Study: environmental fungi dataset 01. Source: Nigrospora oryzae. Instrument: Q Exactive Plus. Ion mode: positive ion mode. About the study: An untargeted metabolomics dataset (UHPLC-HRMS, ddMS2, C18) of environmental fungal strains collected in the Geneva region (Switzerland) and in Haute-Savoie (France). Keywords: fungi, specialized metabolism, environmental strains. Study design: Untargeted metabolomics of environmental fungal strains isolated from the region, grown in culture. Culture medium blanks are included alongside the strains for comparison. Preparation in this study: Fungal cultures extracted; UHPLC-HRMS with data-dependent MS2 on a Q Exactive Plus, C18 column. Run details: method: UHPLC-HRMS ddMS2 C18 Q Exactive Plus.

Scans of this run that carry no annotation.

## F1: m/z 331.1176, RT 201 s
(57.0708) 17; (145.0648) 1; (146.0730) 2; (149.0600) 9
(161.0598) 5; (163.0389) 4; (173.0597) 2; (175.0392) 8
(190.0626) 2; (191.0704) 46; (277.2169) 2; (289.1072) 3
(295.2271) 2; (331.1179) 100

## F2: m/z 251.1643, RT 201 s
(93.0706) 3; (107.0861) 12; (135.1171) 11; (149.0963) 4
(163.1117) 5; (169.0863) 4; (179.1068) 4; (191.1068) 10
(193.1226) 6; (197.1173) 5; (209.1175) 10; (221.1539) 11
(233.1539) 19; (251.1644) 100

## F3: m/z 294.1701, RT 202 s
(69.0708) 7; (86.0970) 5; (91.0548) 3; (103.0547) 4
(105.0704) 26; (119.0733) 5; (120.0811) 13; (121.0652) 12
(132.0809) 11; (146.0965) 2; (188.1436) 24; (234.1490) 42
(248.1647) 100; (294.1704) 46

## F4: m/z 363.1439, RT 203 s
(57.0708) 19; (115.0546) 9; (145.0650) 18; (149.0598) 24
(159.0441) 7; (161.0600) 16; (173.0599) 100; (175.0391) 10
(191.0704) 64; (261.0759) 18; (317.1385) 97; (331.1176) 23
(345.1336) 39; (363.1443) 7

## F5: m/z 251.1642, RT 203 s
(107.0861) 11; (135.0810) 3; (135.1170) 10; (149.0962) 5
(163.1117) 5; (169.0861) 4; (179.1068) 4; (191.1068) 10
(193.1227) 5; (197.1175) 5; (209.1173) 10; (221.1539) 12
(233.1538) 22; (251.1644) 100

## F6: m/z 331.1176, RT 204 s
(57.0708) 16; (145.0650) 1; (146.0731) 2; (149.0599) 8
(161.0600) 4; (163.0390) 3; (173.0602) 2; (175.0391) 9
(189.0552) 1; (190.0621) 3; (191.0705) 43; (289.1067) 2
(331.1180) 100

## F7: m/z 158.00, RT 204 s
(78.9978) 13; (97.0082) 47; (102.0920) 5; (106.9925) 28
(125.0028) 100; (139.0182) 5; (148.0189) 3; (158.0031) 2

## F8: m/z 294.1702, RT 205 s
(69.0707) 6; (86.0970) 4; (91.0545) 3; (103.0548) 5
(105.0704) 28; (119.0735) 5; (120.0811) 14; (121.0651) 12
(132.0810) 11; (146.0968) 4; (188.1436) 28; (234.1491) 37
(248.1647) 100; (294.1703) 44

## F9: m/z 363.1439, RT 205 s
(57.0708) 19; (115.0547) 8; (145.0648) 16; (149.0597) 20
(161.0597) 17; (173.0599) 100; (175.0394) 10; (191.0704) 60
(201.0547) 7; (261.0759) 15; (317.1386) 88; (331.1178) 20
(345.1336) 33; (363.1434) 9

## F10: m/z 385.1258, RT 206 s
(163.0388) 1; (185.0216) 4; (195.0635) 3; (212.0446) 16
(213.0318) 1; (213.0524) 37; (385.1259) 100

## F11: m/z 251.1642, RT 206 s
(93.0704) 3; (107.0860) 10; (135.1170) 9; (149.0965) 3
(163.1118) 5; (169.0861) 3; (179.1070) 4; (191.1068) 10
(193.1225) 4; (197.1172) 5; (209.1175) 12; (221.1540) 10
(233.1539) 18; (251.1643) 100

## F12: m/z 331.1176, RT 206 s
(57.0708) 15; (145.0652) 1; (146.0728) 1; (149.0600) 7
(161.0600) 5; (163.0390) 4; (173.0594) 2; (175.0392) 8
(190.0627) 2; (191.0704) 38; (288.0987) 1; (289.1064) 2
(331.1178) 100

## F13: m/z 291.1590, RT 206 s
(57.0708) 16; (133.1010) 1; (145.0651) 5; (146.0728) 3
(159.0805) 5; (160.0887) 3; (161.0963) 5; (174.0676) 9
(188.0830) 5; (189.0911) 60; (231.1382) 4; (245.1538) 35
(273.1487) 15; (291.1592) 100

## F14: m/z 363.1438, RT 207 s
(57.0708) 19; (145.0649) 18; (149.0600) 29; (161.0596) 18
(163.0755) 11; (173.0598) 100; (175.0390) 11; (191.0704) 70
(205.0863) 14; (261.0758) 23; (317.1387) 100; (331.1186) 23
(345.1337) 38; (363.1414) 12

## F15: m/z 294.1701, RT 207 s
(69.0708) 7; (86.0972) 5; (91.0548) 5; (103.0546) 4
(105.0704) 32; (119.0733) 7; (120.0812) 11; (121.0652) 13
(132.0811) 12; (188.1435) 28; (234.1491) 43; (248.1647) 100
(277.1813) 4; (294.1704) 48

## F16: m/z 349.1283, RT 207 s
(119.0495) 5; (133.0648) 2; (148.0520) 7; (149.0600) 26
(161.0599) 16; (163.0391) 10; (173.0602) 2; (175.0392) 9
(189.0548) 16; (190.0627) 6; (191.0705) 100; (207.0653) 8
(331.1175) 6; (349.1284) 44

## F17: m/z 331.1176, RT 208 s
(57.0708) 16; (146.0730) 2; (149.0599) 7; (161.0598) 4
(163.0390) 5; (173.0602) 3; (175.0390) 9; (175.0759) 1
(189.0553) 1; (190.0621) 3; (191.0704) 37; (288.1002) 1
(289.1081) 2; (331.1179) 100

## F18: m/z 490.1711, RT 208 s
(121.0289) 4; (149.0235) 52; (175.0388) 4; (193.0498) 19
(341.0653) 4; (359.0759) 4; (385.0924) 13; (429.1181) 19
(473.1449) 100; (490.1684) 3

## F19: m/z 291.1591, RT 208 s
(57.0708) 19; (121.0651) 9; (145.0648) 5; (146.0729) 4
(151.0755) 47; (159.0807) 6; (161.0962) 5; (174.0678) 12
(188.0831) 5; (189.0912) 63; (231.1382) 4; (245.1539) 38
(273.1488) 16; (291.1592) 100

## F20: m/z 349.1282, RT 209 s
(65.9079) 3; (119.0494) 5; (133.0647) 2; (148.0519) 8
(149.0599) 28; (161.0598) 14; (163.0390) 11; (175.0390) 9
(189.0547) 14; (190.0624) 5; (191.0703) 100; (207.0655) 6
(331.1181) 2; (349.1281) 42

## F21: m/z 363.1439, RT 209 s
(57.0708) 21; (145.0648) 17; (149.0598) 29; (161.0596) 17
(163.0754) 25; (173.0598) 100; (175.0394) 10; (191.0703) 68
(205.0861) 30; (261.0759) 26; (317.1386) 96; (331.1178) 23
(345.1333) 32; (363.1426) 14

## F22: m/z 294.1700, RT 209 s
(69.0707) 6; (86.0970) 5; (91.0546) 5; (103.0548) 4
(105.0703) 26; (119.0731) 6; (120.0810) 10; (121.0650) 10
(129.0702) 2; (132.0809) 10; (188.1435) 26; (234.1490) 37
(248.1646) 100; (294.1703) 40

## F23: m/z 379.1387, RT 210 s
(57.0708) 33; (105.0703) 6; (119.0493) 8; (147.0441) 7
(161.0598) 32; (162.0676) 17; (163.0386) 8; (189.0547) 40
(190.0626) 100; (191.0704) 14; (207.0655) 43; (221.0810) 17
(347.1126) 55; (379.1389) 78

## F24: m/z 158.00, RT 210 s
(78.9978) 17; (97.0082) 49; (102.0918) 3; (106.9925) 28
(125.0028) 100; (139.0183) 5; (148.0189) 2; (158.0028) 3

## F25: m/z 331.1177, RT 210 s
(57.0708) 16; (66.0964) 1; (117.0704) 1; (145.0648) 2
(146.0725) 1; (149.0598) 7; (161.0599) 5; (163.0391) 4
(173.0597) 2; (175.0391) 8; (190.0624) 2; (191.0704) 42
(289.1082) 2; (331.1178) 100

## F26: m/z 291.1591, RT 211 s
(57.0708) 18; (121.0651) 18; (145.0648) 6; (146.0730) 4
(151.0755) 96; (159.0804) 4; (161.0962) 6; (174.0676) 11
(188.0840) 4; (189.0911) 56; (231.1376) 4; (245.1538) 31
(273.1488) 12; (291.1593) 100

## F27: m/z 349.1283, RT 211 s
(65.9078) 3; (111.0555) 3; (119.0495) 4; (148.0519) 6
(149.0599) 22; (161.0598) 15; (163.0390) 9; (175.0391) 7
(189.0547) 14; (190.0626) 6; (191.0704) 100; (207.0654) 7
(331.1181) 7; (349.1282) 57

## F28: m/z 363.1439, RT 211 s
(57.0708) 26; (115.0546) 9; (145.0650) 18; (149.0601) 23
(161.0598) 21; (173.0599) 99; (174.0681) 10; (191.0704) 69
(205.0863) 10; (261.0761) 19; (317.1386) 100; (331.1182) 28
(345.1327) 34; (363.1430) 13

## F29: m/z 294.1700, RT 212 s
(65.9774) 5; (69.0707) 7; (86.0972) 6; (91.0548) 4
(103.0545) 4; (105.0704) 28; (119.0734) 6; (120.0810) 11
(121.0652) 10; (132.0811) 9; (188.1435) 26; (234.1491) 39
(248.1647) 100; (294.1701) 47

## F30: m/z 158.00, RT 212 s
(78.9978) 16; (97.0082) 46; (102.0917) 3; (106.9924) 28
(125.0028) 100; (139.0183) 5; (148.0188) 3; (158.0028) 3

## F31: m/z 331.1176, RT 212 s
(57.0708) 20; (146.0726) 2; (149.0598) 8; (161.0600) 6
(163.0391) 5; (173.0599) 2; (175.0394) 9; (175.0754) 2
(190.0624) 2; (191.0704) 44; (203.0694) 2; (247.0605) 3
(289.1078) 3; (331.1178) 100

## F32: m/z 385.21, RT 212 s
(91.0549) 32; (150.1281) 4; (169.0888) 6; (182.0969) 13
(184.1122) 75; (192.1382) 9; (212.0448) 7; (213.0522) 11
(220.1333) 5; (226.1228) 100; (254.1174) 52; (297.1966) 12
(343.2023) 12; (385.2121) 58

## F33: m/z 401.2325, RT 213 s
(57.0703) 2; (160.0522) 4; (161.0598) 8; (172.0883) 8
(175.0754) 6; (200.0835) 12; (201.0917) 3; (213.0910) 2
(285.1486) 9; (303.1593) 100; (401.2328) 43

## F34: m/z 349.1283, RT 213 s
(111.0557) 4; (119.0496) 4; (148.0521) 7; (149.0599) 26
(149.1329) 4; (161.0598) 16; (163.0391) 11; (175.0392) 8
(189.0547) 19; (190.0626) 6; (191.0703) 100; (207.0652) 8
(331.1185) 9; (349.1281) 55

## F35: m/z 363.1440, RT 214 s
(145.0649) 10; (149.0599) 26; (159.0441) 10; (161.0596) 13
(173.0599) 39; (174.0677) 17; (175.0388) 13; (191.0704) 100
(205.0862) 7; (261.0760) 10; (317.1388) 37; (331.1174) 8
(345.1335) 30; (363.1433) 30

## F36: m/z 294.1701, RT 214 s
(69.0707) 6; (86.0970) 4; (91.0548) 4; (103.0547) 3
(105.0704) 28; (119.0734) 6; (120.0812) 10; (121.0651) 11
(132.0810) 13; (188.1436) 26; (234.1490) 36; (248.1647) 100
(276.2048) 2; (294.1701) 42

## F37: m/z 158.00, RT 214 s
(78.9977) 16; (97.0082) 50; (102.0919) 2; (106.9924) 27
(125.0028) 100; (139.0181) 5; (148.0185) 3; (158.0028) 3

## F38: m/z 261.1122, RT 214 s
(79.0549) 3; (99.0810) 16; (107.0497) 6; (145.0283) 2
(163.0391) 100; (181.0496) 18; (243.2101) 3; (261.1123) 50

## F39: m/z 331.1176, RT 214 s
(57.0708) 16; (119.0859) 4; (147.0807) 2; (149.0599) 9
(161.0596) 6; (163.0389) 5; (173.0598) 3; (175.0390) 9
(175.0755) 14; (190.0624) 2; (191.0704) 40; (203.0704) 15
(247.0603) 42; (331.1178) 100

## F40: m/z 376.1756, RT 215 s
(57.0708) 9; (149.0599) 5; (175.0391) 4; (175.0754) 13
(191.0704) 18; (203.0702) 13; (247.0603) 44; (331.1178) 100

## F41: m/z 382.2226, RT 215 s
(67.0550) 8; (79.0550) 11; (81.0707) 35; (93.0705) 19
(107.0861) 22; (112.0395) 8; (121.1015) 5; (126.0552) 88
(149.1327) 100; (177.1274) 7; (188.0921) 7; (350.1966) 22
(364.2120) 37; (382.2231) 26

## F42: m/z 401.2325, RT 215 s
(57.0703) 3; (160.0520) 4; (161.0596) 9; (172.0880) 7
(175.0756) 6; (200.0834) 11; (213.0905) 2; (285.1485) 10
(303.1592) 100; (401.2328) 41

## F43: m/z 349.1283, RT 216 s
(57.0708) 3; (119.0496) 4; (121.0650) 2; (148.0519) 6
(149.0599) 25; (161.0598) 23; (163.0390) 8; (175.0392) 8
(189.0548) 28; (190.0624) 7; (191.0704) 100; (207.0650) 13
(331.1174) 13; (349.1281) 69

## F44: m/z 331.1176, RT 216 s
(57.0708) 16; (65.9458) 1; (146.0724) 2; (149.0598) 8
(161.0598) 4; (163.0392) 5; (173.0601) 2; (175.0391) 7
(175.0754) 1; (190.0627) 3; (191.0704) 38; (247.0603) 3
(289.1071) 2; (331.1179) 100

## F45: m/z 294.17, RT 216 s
(69.0708) 7; (86.0972) 4; (91.0549) 4; (105.0704) 30
(117.0701) 3; (119.0731) 6; (120.0811) 11; (121.0651) 10
(132.0808) 12; (146.0966) 3; (188.1434) 26; (234.1490) 43
(248.1646) 100; (294.1703) 43

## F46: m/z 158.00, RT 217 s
(78.9978) 13; (97.0083) 44; (102.0920) 2; (106.9925) 27
(125.0029) 100; (139.0185) 5; (148.0185) 3; (158.0033) 3

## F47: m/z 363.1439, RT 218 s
(57.0708) 9; (119.0494) 7; (133.0650) 9; (149.0599) 26
(161.0598) 39; (162.0677) 9; (163.0390) 22; (189.0548) 63
(191.0704) 85; (205.0498) 13; (221.0809) 15; (303.1227) 12
(331.1178) 18; (363.1441) 100

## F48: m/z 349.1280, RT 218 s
(57.0708) 6; (119.0495) 5; (148.0524) 6; (149.0599) 27
(161.0598) 31; (163.0391) 9; (164.0467) 2; (175.0391) 10
(189.0548) 38; (190.0626) 7; (191.0705) 100; (207.0652) 16
(331.1180) 18; (349.1278) 89

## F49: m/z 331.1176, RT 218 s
(57.0708) 28; (65.9436) 3; (65.9470) 1; (146.0729) 2
(149.0598) 9; (161.0599) 6; (163.0390) 7; (173.0598) 2
(175.0389) 10; (190.0626) 4; (191.0704) 66; (288.0996) 2
(289.1063) 4; (331.1178) 100

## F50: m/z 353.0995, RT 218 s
(157.0654) 3; (212.0446) 45; (213.0522) 23; (215.0677) 1
(224.0459) 5; (269.0422) 4; (281.1143) 1; (283.0930) 5
(297.1093) 14; (299.1258) 4; (309.1087) 9; (311.0881) 5
(325.1049) 36; (353.0998) 100

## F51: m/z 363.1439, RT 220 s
(57.0708) 7; (105.0705) 7; (133.0650) 7; (149.0598) 17
(161.0598) 32; (162.0678) 8; (163.0391) 17; (189.0548) 58
(191.0704) 61; (205.0498) 11; (221.0812) 12; (303.1226) 9
(331.1180) 19; (363.1441) 100

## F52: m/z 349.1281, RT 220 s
(105.0700) 5; (119.0491) 4; (148.0517) 6; (149.0599) 19
(161.0599) 39; (163.0390) 8; (175.0391) 8; (176.1158) 5
(189.0548) 45; (190.0631) 6; (191.0705) 78; (207.0655) 17
(331.1179) 24; (349.1278) 100

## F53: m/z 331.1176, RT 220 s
(57.0708) 21; (65.9432) 2; (65.9469) 2; (145.0652) 2
(146.0729) 2; (149.0599) 10; (161.0597) 6; (163.0391) 6
(173.0598) 2; (175.0391) 10; (190.0628) 3; (191.0705) 44
(289.1090) 3; (331.1180) 100

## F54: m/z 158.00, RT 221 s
(78.9978) 14; (97.0082) 48; (102.0919) 2; (106.9925) 27
(125.0028) 100; (139.0182) 5; (148.0187) 3; (158.0030) 3

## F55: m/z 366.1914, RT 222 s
(70.0660) 23; (88.0764) 14; (91.0551) 20; (105.0705) 35
(116.0709) 33; (133.1015) 16; (144.0659) 19; (147.1169) 21
(149.1330) 12; (158.0814) 38; (175.1120) 100; (202.0717) 15
(330.1700) 71; (348.1807) 75

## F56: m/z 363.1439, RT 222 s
(57.0708) 7; (105.0704) 8; (119.0495) 7; (149.0599) 24
(161.0599) 33; (162.0678) 7; (163.0391) 19; (189.0548) 53
(191.0704) 91; (205.0499) 11; (221.0808) 12; (303.1227) 9
(331.1182) 16; (363.1441) 100

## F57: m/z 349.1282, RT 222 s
(105.0702) 3; (119.0497) 4; (148.0521) 4; (149.0599) 18
(161.0599) 44; (163.0392) 7; (164.0470) 4; (175.0385) 5
(189.0548) 58; (190.0626) 5; (191.0705) 71; (207.0653) 17
(331.1177) 29; (349.1282) 100

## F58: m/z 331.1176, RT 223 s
(57.0708) 17; (65.9451) 3; (145.0652) 2; (146.0730) 1
(149.0600) 8; (161.0599) 5; (163.0394) 5; (173.0598) 2
(175.0392) 8; (175.0768) 1; (190.0625) 3; (191.0706) 35
(289.1070) 2; (331.1180) 100

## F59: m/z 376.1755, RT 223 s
(57.0709) 10; (149.0603) 4; (161.0598) 3; (163.0393) 2
(175.0390) 4; (191.0705) 22; (331.1179) 100

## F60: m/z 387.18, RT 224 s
(111.0810) 17; (123.0807) 4; (139.0391) 16; (151.0756) 100
(163.0757) 10; (249.1490) 31; (261.1498) 3; (289.1074) 17
(387.1809) 6

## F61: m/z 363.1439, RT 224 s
(105.0706) 7; (119.0493) 6; (149.0599) 32; (161.0598) 32
(162.0679) 8; (163.0391) 18; (175.0393) 7; (189.0548) 47
(191.0704) 100; (205.0501) 8; (221.0811) 12; (303.1229) 8
(331.1180) 13; (363.1440) 89

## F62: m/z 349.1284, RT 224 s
(105.0702) 4; (119.0497) 4; (133.0649) 4; (148.0522) 3
(149.0599) 13; (161.0598) 42; (163.0392) 5; (175.0392) 3
(189.0548) 58; (190.0625) 3; (191.0704) 51; (207.0653) 17
(331.1180) 24; (349.1284) 100

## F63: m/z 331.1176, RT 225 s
(57.0708) 15; (145.0649) 1; (146.0729) 2; (149.0598) 7
(161.0596) 5; (163.0390) 4; (173.0598) 2; (175.0391) 7
(175.0758) 1; (189.0545) 1; (190.0628) 2; (191.0704) 42
(289.1078) 2; (331.1178) 100

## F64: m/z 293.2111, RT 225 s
(67.0551) 27; (69.0707) 38; (79.0550) 45; (81.0707) 33
(91.0549) 37; (93.0705) 61; (105.0705) 34; (107.0860) 36
(133.1014) 40; (135.1170) 70; (143.0705) 27; (257.1899) 28
(275.2008) 100; (293.2112) 47

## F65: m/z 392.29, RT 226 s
(57.0708) 12; (58.0742) 3; (71.0863) 19; (72.0896) 5
(121.0287) 4; (149.0235) 100; (150.0268) 52; (167.0339) 16
(168.0369) 8

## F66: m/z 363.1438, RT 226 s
(57.0708) 7; (133.0652) 5; (149.0599) 27; (161.0598) 23
(162.0676) 6; (163.0390) 12; (175.0392) 5; (189.0548) 31
(191.0704) 100; (205.0502) 6; (221.0812) 8; (303.1233) 5
(331.1180) 9; (363.1442) 77

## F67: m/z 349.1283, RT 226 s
(105.0703) 3; (119.0494) 3; (133.0649) 3; (147.0444) 3
(149.0597) 9; (161.0599) 45; (163.0390) 4; (175.0389) 3
(189.0548) 58; (190.0622) 3; (191.0705) 33; (207.0653) 15
(331.1179) 29; (349.1284) 100

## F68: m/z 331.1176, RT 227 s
(57.0708) 20; (145.0650) 1; (146.0729) 1; (149.0600) 8
(161.0600) 4; (163.0393) 5; (173.0599) 2; (175.0389) 9
(190.0624) 3; (191.0704) 46; (289.1071) 2; (331.1178) 100

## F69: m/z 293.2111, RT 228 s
(67.0551) 27; (69.0707) 22; (79.0550) 44; (81.0707) 26
(91.0550) 33; (93.0705) 54; (105.0705) 35; (107.0860) 25
(121.1016) 50; (133.1015) 29; (135.1172) 46; (239.1792) 22
(275.2010) 100; (293.2127) 50

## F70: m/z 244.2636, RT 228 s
(57.0708) 13; (62.0609) 15; (69.0707) 1; (71.0864) 9
(85.1018) 5; (116.9721) 1; (244.2637) 100

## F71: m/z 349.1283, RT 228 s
(65.9071) 3; (105.0704) 4; (119.0496) 3; (133.0647) 3
(147.0442) 3; (149.0599) 4; (161.0599) 57; (163.0393) 3
(165.0546) 2; (189.0548) 64; (191.0705) 8; (207.0654) 10
(331.1180) 28; (349.1285) 100

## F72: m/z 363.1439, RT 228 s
(57.0708) 5; (65.8815) 4; (133.0650) 5; (149.0600) 28
(161.0598) 14; (163.0390) 12; (175.0390) 5; (189.0548) 23
(191.0704) 100; (205.0499) 4; (221.0812) 5; (303.1231) 4
(331.1177) 7; (363.1442) 56

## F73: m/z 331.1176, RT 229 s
(57.0708) 16; (145.0648) 1; (146.0726) 2; (149.0597) 8
(161.0598) 7; (163.0390) 5; (173.0603) 2; (175.0392) 8
(189.0548) 6; (190.0626) 2; (191.0704) 41; (289.1068) 2
(331.1179) 100

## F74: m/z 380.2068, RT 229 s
(65.9582) 3; (67.0552) 5; (69.0707) 4; (79.0549) 7
(81.0706) 23; (93.0705) 14; (107.0860) 13; (121.1014) 4
(124.0395) 8; (142.0504) 5; (149.1327) 100; (177.1275) 7
(204.0870) 13; (380.2072) 27

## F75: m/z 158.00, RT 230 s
(78.9978) 14; (97.0082) 46; (106.9925) 28; (125.0029) 100
(139.0183) 5; (148.0188) 3; (158.0029) 2

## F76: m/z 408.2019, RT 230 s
(81.0706) 3; (93.0706) 3; (149.0597) 16; (149.1326) 16
(161.0602) 7; (163.0392) 6; (175.0390) 2; (189.0545) 16
(191.0704) 77; (214.1076) 10; (221.0813) 2; (363.1442) 100
(408.2004) 7

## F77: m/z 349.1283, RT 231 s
(65.9067) 4; (105.0703) 4; (119.0494) 3; (147.0443) 3
(149.0596) 4; (161.0599) 56; (163.0392) 3; (175.0389) 2
(189.0548) 69; (191.0704) 10; (207.0653) 12; (331.1177) 35
(349.1284) 100

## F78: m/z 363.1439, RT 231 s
(57.0708) 5; (121.0654) 3; (149.0599) 29; (161.0596) 10
(162.0676) 3; (163.0391) 8; (175.0391) 5; (189.0547) 16
(191.0704) 100; (205.0496) 3; (221.0805) 4; (303.1218) 3
(331.1174) 4; (363.1440) 42

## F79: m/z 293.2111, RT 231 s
(55.0551) 37; (67.0551) 33; (69.0707) 29; (79.0550) 52
(81.0706) 30; (83.0862) 63; (93.0705) 53; (95.0861) 29
(105.0703) 26; (111.0809) 26; (121.1015) 62; (175.0967) 41
(275.2007) 100; (293.2110) 76

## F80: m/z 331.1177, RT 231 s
(57.0708) 15; (145.0644) 1; (146.0725) 2; (149.0600) 8
(161.0599) 7; (163.0390) 4; (173.0598) 2; (175.0392) 8
(189.0546) 3; (190.0629) 2; (191.0705) 39; (288.0992) 1
(289.1078) 3; (331.1179) 100

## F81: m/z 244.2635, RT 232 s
(57.0708) 11; (62.0609) 14; (71.0863) 6; (85.1019) 3
(244.2637) 100

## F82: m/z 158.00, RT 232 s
(78.9978) 14; (97.0082) 47; (102.0918) 2; (106.9925) 27
(125.0029) 100; (139.0185) 5; (148.0187) 3; (158.0031) 3

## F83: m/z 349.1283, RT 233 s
(65.9071) 4; (105.0702) 4; (119.0495) 2; (133.0653) 4
(147.0443) 3; (149.0595) 3; (161.0599) 51; (163.0389) 4
(164.0471) 3; (189.0548) 65; (191.0705) 11; (207.0655) 15
(331.1179) 34; (349.1286) 100

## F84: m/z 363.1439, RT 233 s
(57.0708) 3; (121.0651) 3; (148.0521) 3; (149.0599) 27
(161.0600) 8; (163.0390) 7; (173.0600) 2; (175.0392) 5
(189.0546) 11; (190.0623) 3; (191.0704) 100; (221.0811) 2
(331.1183) 3; (363.1441) 37

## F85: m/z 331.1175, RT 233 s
(57.0708) 20; (146.0724) 1; (149.0599) 8; (161.0594) 6
(163.0390) 6; (173.0597) 2; (175.0392) 9; (189.0545) 3
(190.0627) 3; (191.0704) 43; (289.1084) 2; (331.1179) 100

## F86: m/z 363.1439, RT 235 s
(57.0708) 4; (121.0652) 3; (148.0521) 2; (149.0599) 28
(161.0598) 6; (163.0392) 5; (173.0600) 3; (175.0392) 4
(189.0549) 8; (191.0704) 100; (363.1443) 30

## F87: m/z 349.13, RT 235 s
(105.0705) 4; (119.0495) 2; (133.0650) 2; (147.0443) 2
(149.0599) 4; (161.0599) 43; (163.0391) 3; (164.0471) 2
(175.0395) 2; (189.0547) 52; (191.0704) 11; (207.0654) 10
(331.1179) 27; (349.1284) 100

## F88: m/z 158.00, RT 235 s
(78.9978) 15; (97.0082) 51; (102.0919) 2; (106.9924) 29
(125.0028) 100; (139.0182) 5; (148.0185) 2; (158.0031) 2

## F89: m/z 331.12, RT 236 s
(57.0708) 20; (133.0648) 1; (146.0730) 2; (149.0600) 9
(161.0597) 7; (163.0391) 5; (173.0598) 2; (175.0394) 7
(189.0553) 3; (190.0626) 3; (191.0705) 44; (288.0995) 2
(289.1073) 2; (331.1179) 100

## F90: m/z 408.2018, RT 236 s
(57.0707) 3; (121.0650) 2; (148.0519) 2; (149.0599) 29
(149.1328) 6; (161.0601) 4; (163.0391) 3; (173.0598) 3
(175.0387) 4; (189.0547) 7; (191.0704) 100; (363.1440) 83
(408.2015) 7

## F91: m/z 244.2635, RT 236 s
(57.0708) 11; (62.0609) 15; (71.0863) 4; (85.1018) 3
(118.8807) 1; (244.2638) 100
